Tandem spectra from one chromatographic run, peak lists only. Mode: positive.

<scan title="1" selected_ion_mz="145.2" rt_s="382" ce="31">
<x>127.0 99.0 85.1</x>
<rel_int>100 26 22</rel_int>
</scan>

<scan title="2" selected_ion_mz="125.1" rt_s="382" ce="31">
<x>107.0 93.0 125.0</x>
<rel_int>100 13 10</rel_int>
</scan>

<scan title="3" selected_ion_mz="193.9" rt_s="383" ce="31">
<x>161.9 149.0 175.0 147.0 165.0 176.0 151.1 166.0 180.0</x>
<rel_int>100 36 21 21 13 5 5 5 4</rel_int>
</scan>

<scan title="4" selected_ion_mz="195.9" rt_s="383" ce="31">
<x>164.1</x>
<rel_int>100</rel_int>
</scan>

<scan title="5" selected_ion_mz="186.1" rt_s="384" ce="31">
<x>167.1 110.1 153.9 169.1 170.0 168.1 157.1 143.1 141.1 153.3 140.1 139.1 126.2 149.1</x>
<rel_int>100 89 64 48 43 30 26 25 19 18 15 15 11 11</rel_int>
</scan>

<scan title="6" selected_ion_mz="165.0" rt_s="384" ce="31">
<x>133.0 132.0 134.0 118.0</x>
<rel_int>100 33 19 8</rel_int>
</scan>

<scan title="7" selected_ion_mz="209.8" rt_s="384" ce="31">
<x>177.9 177.0 163.1 167.1 139.1 164.0 182.0 191.1 179.9</x>
<rel_int>100 13 10 9 9 8 6 5 4</rel_int>
</scan>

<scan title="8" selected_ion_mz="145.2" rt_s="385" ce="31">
<x>127.0 99.2 85.1 102.0 101.0</x>
<rel_int>100 26 18 6 5</rel_int>
</scan>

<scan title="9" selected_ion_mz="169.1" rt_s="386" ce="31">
<x>137.1 151.1 141.1 150.3 123.1 152.1 107.1 136.2 140.2 109.1</x>
<rel_int>100 98 35 25 16 8 8 6 5 4</rel_int>
</scan>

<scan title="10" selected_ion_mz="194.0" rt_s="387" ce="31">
<x>161.9 149.0 175.0 147.0 165.0 161.2 176.1 180.0 150.1</x>
<rel_int>100 48 24 23 14 12 7 7 4</rel_int>
</scan>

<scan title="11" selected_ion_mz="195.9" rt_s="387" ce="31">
<x>163.9</x>
<rel_int>100</rel_int>
</scan>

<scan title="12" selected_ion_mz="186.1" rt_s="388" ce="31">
<x>167.1 110.2 170.0 169.0 168.1 143.0 154.0 157.1 139.1 141.1 140.1 153.1 111.1 158.1</x>
<rel_int>100 66 52 47 26 22 22 21 15 15 11 9 9 8</rel_int>
</scan>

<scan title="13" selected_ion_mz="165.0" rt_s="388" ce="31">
<x>133.0 132.0 133.9 118.0</x>
<rel_int>100 19 11 5</rel_int>
</scan>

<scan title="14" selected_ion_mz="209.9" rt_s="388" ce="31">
<x>177.9 164.0 163.0 139.0 167.1</x>
<rel_int>100 6 6 4 4</rel_int>
</scan>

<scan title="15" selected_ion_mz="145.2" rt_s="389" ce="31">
<x>127.1 99.1 85.1 102.0 101.0</x>
<rel_int>100 26 15 6 5</rel_int>
</scan>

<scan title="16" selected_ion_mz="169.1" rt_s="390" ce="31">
<x>151.1 137.0 141.1 150.3 123.1 107.1 152.1 136.1 140.1 109.2 125.2 149.0</x>
<rel_int>100 78 38 29 17 7 7 6 6 5 5 4</rel_int>
</scan>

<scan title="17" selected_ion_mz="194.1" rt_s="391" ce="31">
<x>161.9 149.1 175.0 147.0 165.0 176.0 180.0</x>
<rel_int>100 25 13 12 7 6 4</rel_int>
</scan>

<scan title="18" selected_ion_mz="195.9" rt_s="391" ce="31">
<x>164.0</x>
<rel_int>100</rel_int>
</scan>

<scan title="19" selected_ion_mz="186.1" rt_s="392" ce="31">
<x>167.1 170.0 110.2 169.1 168.2 143.2 157.1 139.1 154.0 141.1 140.2 153.1 142.5 158.1</x>
<rel_int>100 82 75 56 42 21 21 17 16 13 13 11 11 10</rel_int>
</scan>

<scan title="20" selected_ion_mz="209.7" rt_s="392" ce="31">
<x>177.8 163.0 164.0 139.0 167.2</x>
<rel_int>100 12 8 6 6</rel_int>
</scan>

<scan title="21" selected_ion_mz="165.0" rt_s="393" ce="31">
<x>133.0 132.0 134.0</x>
<rel_int>100 16 10</rel_int>
</scan>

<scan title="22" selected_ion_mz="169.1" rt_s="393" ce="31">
<x>151.1 136.9 141.1 150.3 123.1 107.3 140.2 109.1 152.1 149.0</x>
<rel_int>100 66 35 20 19 7 6 5 5 4</rel_int>
</scan>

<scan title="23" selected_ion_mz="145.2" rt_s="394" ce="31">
<x>127.0 99.1 85.1 102.1 101.1</x>
<rel_int>100 29 17 7 4</rel_int>
</scan>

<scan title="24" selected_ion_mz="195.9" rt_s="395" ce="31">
<x>164.0</x>
<rel_int>100</rel_int>
</scan>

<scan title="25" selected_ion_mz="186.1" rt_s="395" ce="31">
<x>167.1 170.1 110.1 169.0 168.1 157.1 143.1 139.1 120.1 140.1 153.1 141.1 123.1 153.9</x>
<rel_int>100 83 77 65 36 24 24 21 13 12 12 10 10 10</rel_int>
</scan>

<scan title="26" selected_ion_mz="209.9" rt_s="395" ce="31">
<x>177.9 164.0 163.1</x>
<rel_int>100 7 5</rel_int>
</scan>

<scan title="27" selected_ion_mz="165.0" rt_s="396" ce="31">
<x>133.0 132.0 134.0</x>
<rel_int>100 18 11</rel_int>
</scan>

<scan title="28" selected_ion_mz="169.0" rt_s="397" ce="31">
<x>151.1 137.1 141.1 150.3 123.1 107.2 109.2 149.0 140.1 152.1</x>
<rel_int>100 47 40 24 17 8 5 5 5 5</rel_int>
</scan>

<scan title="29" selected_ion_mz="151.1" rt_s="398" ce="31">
<x>133.0 107.1 123.1 132.0 109.2 122.1 93.1 121.1 131.3</x>
<rel_int>100 81 48 31 18 13 10 6 6</rel_int>
</scan>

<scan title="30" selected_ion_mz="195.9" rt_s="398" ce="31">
<x>164.1</x>
<rel_int>100</rel_int>
</scan>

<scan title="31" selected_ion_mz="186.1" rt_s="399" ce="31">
<x>167.1 170.0 110.1 169.1 168.3 143.0 139.2 157.1 120.0 140.0 123.1 154.0 149.1 141.0</x>
<rel_int>100 88 69 67 43 23 20 17 16 12 11 11 10 9</rel_int>
</scan>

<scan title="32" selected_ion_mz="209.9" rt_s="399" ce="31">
<x>177.9 164.0 163.0</x>
<rel_int>100 6 5</rel_int>
</scan>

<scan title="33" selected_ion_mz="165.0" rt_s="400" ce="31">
<x>133.0 132.0 133.9 118.0</x>
<rel_int>100 38 22 8</rel_int>
</scan>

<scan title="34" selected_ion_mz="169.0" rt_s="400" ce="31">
<x>151.1 141.1 137.0 150.3 123.1 107.1 152.2 109.2 140.1</x>
<rel_int>100 42 35 24 19 8 6 6 5</rel_int>
</scan>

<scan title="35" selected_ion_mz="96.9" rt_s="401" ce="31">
<x>79.0 69.2</x>
<rel_int>100 8</rel_int>
</scan>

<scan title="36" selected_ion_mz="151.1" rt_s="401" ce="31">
<x>133.0 107.1 132.0 123.2 109.2 122.1 93.2 121.1</x>
<rel_int>100 63 62 35 14 11 6 4</rel_int>
</scan>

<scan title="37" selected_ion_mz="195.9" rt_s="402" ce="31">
<x>164.1</x>
<rel_int>100</rel_int>
</scan>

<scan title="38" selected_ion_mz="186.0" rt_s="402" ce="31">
<x>170.0 167.0 169.1 110.1 168.2 143.1 139.1 157.2 120.0 104.0 153.1 123.2 151.1 95.0</x>
<rel_int>100 99 65 62 36 22 18 17 14 13 11 11 10 9</rel_int>
</scan>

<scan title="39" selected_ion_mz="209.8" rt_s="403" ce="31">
<x>177.9 164.0 163.0</x>
<rel_int>100 6 5</rel_int>
</scan>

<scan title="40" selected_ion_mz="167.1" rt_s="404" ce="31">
<x>135.0 120.1 149.2 121.1 139.2 134.1 148.2 123.1 138.2 150.2 152.9 107.1 125.2</x>
<rel_int>100 41 37 23 13 11 8 8 7 6 5 5 4</rel_int>
</scan>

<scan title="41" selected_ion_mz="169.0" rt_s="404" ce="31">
<x>151.1 141.1 137.0 150.2 123.2 107.1 152.1 109.1</x>
<rel_int>100 40 19 18 15 8 6 5</rel_int>
</scan>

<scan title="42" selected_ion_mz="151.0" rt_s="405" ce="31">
<x>133.0 132.0 107.1 123.1 109.2 122.2 93.1</x>
<rel_int>100 65 64 35 17 10 6</rel_int>
</scan>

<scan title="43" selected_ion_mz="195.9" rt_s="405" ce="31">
<x>164.1</x>
<rel_int>100</rel_int>
</scan>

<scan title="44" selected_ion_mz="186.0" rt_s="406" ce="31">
<x>170.0 167.1 169.0 110.1 168.1 142.9 139.1 120.0 157.2 123.2 104.1 151.2 95.1 111.2</x>
<rel_int>100 68 62 42 24 23 14 14 14 10 9 9 8 8</rel_int>
</scan>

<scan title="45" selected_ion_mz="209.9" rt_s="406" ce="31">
<x>177.9 164.0 163.0</x>
<rel_int>100 6 5</rel_int>
</scan>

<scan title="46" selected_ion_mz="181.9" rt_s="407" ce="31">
<x>134.1 133.1 135.1 149.0 164.0 163.1 150.1 136.1</x>
<rel_int>100 49 43 43 11 11 7 6</rel_int>
</scan>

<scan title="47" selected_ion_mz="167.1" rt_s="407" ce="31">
<x>135.0 120.1 149.0 121.1 139.2 138.2 123.1 148.1 107.1 150.1 134.0 105.1 124.1 125.1</x>
<rel_int>100 87 75 41 27 16 14 11 10 10 9 7 6 6</rel_int>
</scan>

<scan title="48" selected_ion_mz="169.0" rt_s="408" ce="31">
<x>151.1 141.1 150.3 123.1 137.0 107.1 140.2 109.2 152.2</x>
<rel_int>100 38 22 17 14 9 5 5 4</rel_int>
</scan>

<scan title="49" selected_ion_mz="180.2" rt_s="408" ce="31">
<x>134.1 133.1 163.0 162.0 135.1 151.0 152.0 161.0 147.9 132.2</x>
<rel_int>100 58 55 34 22 17 17 9 8 6</rel_int>
</scan>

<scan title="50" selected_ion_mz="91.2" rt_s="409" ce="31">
<x>73.2 72.0 74.3 59.2</x>
<rel_int>100 6 6 4</rel_int>
</scan>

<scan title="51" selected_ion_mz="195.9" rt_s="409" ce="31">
<x>164.0 178.0 177.1</x>
<rel_int>100 5 5</rel_int>
</scan>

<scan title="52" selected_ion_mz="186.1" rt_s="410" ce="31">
<x>170.0 169.1 167.1 110.1 168.2 143.0 104.1 139.1 123.2 120.1 157.2 95.1 77.1 151.1</x>
<rel_int>100 64 46 31 24 16 12 12 11 11 9 8 6 6</rel_int>
</scan>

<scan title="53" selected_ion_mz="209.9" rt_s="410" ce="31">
<x>177.9 164.0 163.1</x>
<rel_int>100 6 5</rel_int>
</scan>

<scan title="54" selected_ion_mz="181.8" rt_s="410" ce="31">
<x>134.1 133.1 135.1 149.0 164.0 163.1 136.1 154.1</x>
<rel_int>100 45 43 39 16 10 6 4</rel_int>
</scan>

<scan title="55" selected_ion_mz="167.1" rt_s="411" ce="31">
<x>120.1 149.1 134.9 121.1 139.2 123.1 150.1 138.2 125.1 148.3 107.1 124.1 105.1 140.2</x>
<rel_int>100 94 68 56 29 19 18 15 13 11 10 8 7 5</rel_int>
</scan>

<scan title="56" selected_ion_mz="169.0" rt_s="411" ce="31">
<x>151.1 141.1 150.2 123.2 107.2 137.1 109.1 140.3 152.0</x>
<rel_int>100 36 19 15 8 7 5 5 4</rel_int>
</scan>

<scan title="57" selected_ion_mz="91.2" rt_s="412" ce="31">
<x>73.1</x>
<rel_int>100</rel_int>
</scan>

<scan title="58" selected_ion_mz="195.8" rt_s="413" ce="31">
<x>163.9 163.2 177.0 178.0 151.0 149.0</x>
<rel_int>100 15 13 12 6 4</rel_int>
</scan>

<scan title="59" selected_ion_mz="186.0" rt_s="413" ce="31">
<x>170.0 167.1 169.1 110.1 168.3 139.1 143.1 120.1 104.1 123.2 95.1 157.3 140.1 77.2</x>
<rel_int>100 60 45 40 30 15 14 13 11 8 8 8 7 6</rel_int>
</scan>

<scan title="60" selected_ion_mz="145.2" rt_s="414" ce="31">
<x>127.0 99.1 85.1 102.0</x>
<rel_int>100 28 19 8</rel_int>
</scan>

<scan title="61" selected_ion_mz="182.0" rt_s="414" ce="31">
<x>134.1 133.1 135.1 164.0 163.2 149.0 136.1 154.1</x>
<rel_int>100 58 44 31 14 11 7 5</rel_int>
</scan>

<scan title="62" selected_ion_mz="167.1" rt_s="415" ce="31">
<x>149.1 120.1 121.1 139.1 135.0 123.1 138.1 125.2 150.1 107.2 148.0 105.1 140.1 109.2</x>
<rel_int>100 81 62 35 33 20 16 14 13 13 11 10 6 6</rel_int>
</scan>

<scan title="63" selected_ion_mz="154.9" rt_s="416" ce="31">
<x>137.0 136.0 109.2 123.0 93.1 110.1 95.2 122.1 127.1 126.2 108.2 113.1 111.1 97.1</x>
<rel_int>100 70 35 32 23 14 12 12 10 9 7 7 6 5</rel_int>
</scan>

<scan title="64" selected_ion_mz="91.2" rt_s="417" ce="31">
<x>73.2 72.2</x>
<rel_int>100 8</rel_int>
</scan>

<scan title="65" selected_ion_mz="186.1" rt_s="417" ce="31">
<x>170.0 169.0 167.1 110.1 168.2 142.9 104.1 120.1 123.1 139.2 157.2 95.1 77.1 151.1</x>
<rel_int>100 45 38 25 25 19 11 10 8 8 7 7 7 6</rel_int>
</scan>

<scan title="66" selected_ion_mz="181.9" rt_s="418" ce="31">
<x>134.1 133.2 135.1 164.0 163.2 136.1 149.0</x>
<rel_int>100 49 42 38 15 6 5</rel_int>
</scan>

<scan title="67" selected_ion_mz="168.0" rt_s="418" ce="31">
<x>150.0 149.0 121.1 139.1 140.1 123.1 151.1 122.1 125.2 107.1</x>
<rel_int>100 28 23 16 13 10 9 8 7 5</rel_int>
</scan>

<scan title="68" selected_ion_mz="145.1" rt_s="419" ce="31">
<x>127.0 99.1 85.1 102.0</x>
<rel_int>100 27 21 11</rel_int>
</scan>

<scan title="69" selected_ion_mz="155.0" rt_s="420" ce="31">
<x>137.1 136.0 109.1 93.2 123.0 95.3 110.2 122.1 127.2 126.0 108.0 113.2 138.1 111.2</x>
<rel_int>100 36 34 17 11 10 8 8 8 6 6 6 5 5</rel_int>
</scan>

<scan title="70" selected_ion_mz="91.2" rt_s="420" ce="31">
<x>73.1</x>
<rel_int>100</rel_int>
</scan>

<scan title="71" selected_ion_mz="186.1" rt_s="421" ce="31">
<x>170.0 169.1 167.1 110.1 168.2 142.9 120.0 104.1 139.1 95.1 123.1 157.1 77.1 151.2</x>
<rel_int>100 46 34 21 18 17 12 10 10 9 8 7 7 6</rel_int>
</scan>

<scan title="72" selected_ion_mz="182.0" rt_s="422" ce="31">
<x>134.1 133.1 164.0 135.2 163.3 136.1</x>
<rel_int>100 53 46 42 15 6</rel_int>
</scan>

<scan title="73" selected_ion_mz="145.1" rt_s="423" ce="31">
<x>127.0 99.1 85.1 102.0</x>
<rel_int>100 28 21 12</rel_int>
</scan>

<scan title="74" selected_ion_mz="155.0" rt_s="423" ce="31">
<x>137.1 135.9 109.1 93.1 110.1 95.2 122.1 127.1 126.2 111.2 97.2 123.1 113.1 81.1</x>
<rel_int>100 74 40 21 14 12 11 9 8 7 7 7 6 5</rel_int>
</scan>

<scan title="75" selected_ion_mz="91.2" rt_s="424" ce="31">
<x>73.0</x>
<rel_int>100</rel_int>
</scan>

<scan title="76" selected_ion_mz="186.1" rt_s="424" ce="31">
<x>170.0 169.2 167.1 110.1 168.3 143.0 120.1 104.1 139.2 95.1 157.1 123.1 77.2 151.1</x>
<rel_int>100 41 38 23 22 16 13 12 9 9 8 8 7 6</rel_int>
</scan>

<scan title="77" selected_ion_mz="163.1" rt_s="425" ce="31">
<x>107.1 145.9 145.0 89.2 119.1 117.1 144.0 132.0 133.9 101.2 135.0 147.1 136.1</x>
<rel_int>100 50 27 24 21 18 15 15 10 8 7 7 5</rel_int>
</scan>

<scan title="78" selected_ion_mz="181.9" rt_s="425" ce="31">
<x>134.2 164.0 133.2 135.1 163.3 136.2</x>
<rel_int>100 53 48 41 17 6</rel_int>
</scan>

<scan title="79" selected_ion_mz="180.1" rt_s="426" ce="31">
<x>163.0 133.1 134.2 162.0 151.0 135.1 161.0 152.1 132.1 147.0 137.1 148.0 105.1</x>
<rel_int>100 98 93 91 57 27 21 21 10 10 7 6 5</rel_int>
</scan>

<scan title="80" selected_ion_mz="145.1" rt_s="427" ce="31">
<x>127.1 99.2 85.1 102.0 126.2 98.3</x>
<rel_int>100 29 25 15 7 4</rel_int>
</scan>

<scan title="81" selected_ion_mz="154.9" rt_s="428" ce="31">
<x>136.0 137.2 109.1 93.1 127.1 95.2 110.2 122.1 113.2 108.1 97.2 126.1 81.2 138.1</x>
<rel_int>100 92 41 20 12 11 10 9 8 7 6 6 5 4</rel_int>
</scan>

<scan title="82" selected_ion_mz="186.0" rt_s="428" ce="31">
<x>170.0 169.0 167.1 143.1 168.2 110.1 120.1 139.1 104.1 95.0 123.2 157.2 77.0 151.2</x>
<rel_int>100 39 35 20 19 19 14 11 9 9 8 7 7 5</rel_int>
</scan>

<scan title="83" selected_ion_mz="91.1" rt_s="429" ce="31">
<x>73.1</x>
<rel_int>100</rel_int>
</scan>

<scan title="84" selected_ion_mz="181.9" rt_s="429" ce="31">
<x>134.2 164.0 133.1 135.1 163.3 136.1 154.2 162.1</x>
<rel_int>100 56 45 36 16 6 5 4</rel_int>
</scan>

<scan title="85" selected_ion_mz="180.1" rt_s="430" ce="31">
<x>163.1 162.0 133.1 134.1 151.0 161.2 135.1 152.1 132.3 147.0 105.1 123.1</x>
<rel_int>100 81 80 79 52 30 22 16 13 7 6 5</rel_int>
</scan>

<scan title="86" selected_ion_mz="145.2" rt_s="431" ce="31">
<x>127.0 85.1 99.1 102.0 103.1</x>
<rel_int>100 28 26 15 4</rel_int>
</scan>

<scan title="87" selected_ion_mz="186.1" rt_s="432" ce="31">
<x>170.0 169.0 167.1 142.9 110.1 168.3 120.0 95.1 123.1 104.1 139.1 77.1 157.1 151.1</x>
<rel_int>100 42 31 19 18 18 11 10 9 8 8 6 6 5</rel_int>
</scan>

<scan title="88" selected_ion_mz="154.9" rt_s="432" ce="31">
<x>137.0 136.0 109.2 93.1 110.1 95.2 122.1 127.2 126.1 138.1 113.1 108.1 97.1 111.2</x>
<rel_int>100 71 38 17 12 10 9 9 9 8 7 6 6 5</rel_int>
</scan>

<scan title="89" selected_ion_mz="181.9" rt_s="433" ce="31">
<x>134.1 164.0 133.2 135.1 163.3 136.2</x>
<rel_int>100 62 52 39 21 6</rel_int>
</scan>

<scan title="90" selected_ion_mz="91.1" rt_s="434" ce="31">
<x>73.1</x>
<rel_int>100</rel_int>
</scan>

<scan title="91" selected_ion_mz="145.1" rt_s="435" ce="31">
<x>127.0 85.1 99.1 102.0</x>
<rel_int>100 28 24 12</rel_int>
</scan>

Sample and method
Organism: Rattus norvegicus
MS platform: Thermo Q Exactive Orbitrap
Study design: Study of cerebral metabolite pools in rat brain after acute cocaine injection and after withdrawal following repeated cocaine, compared with controls.
Sample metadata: method: positive mode, reversed phase C18-PFP; material: brain tissue; chromatography: Reversed phase; ACE Excel 2 C18-PFP (100 x 2.1mm, 2um)
Study: Cocaine administration and withdrawal
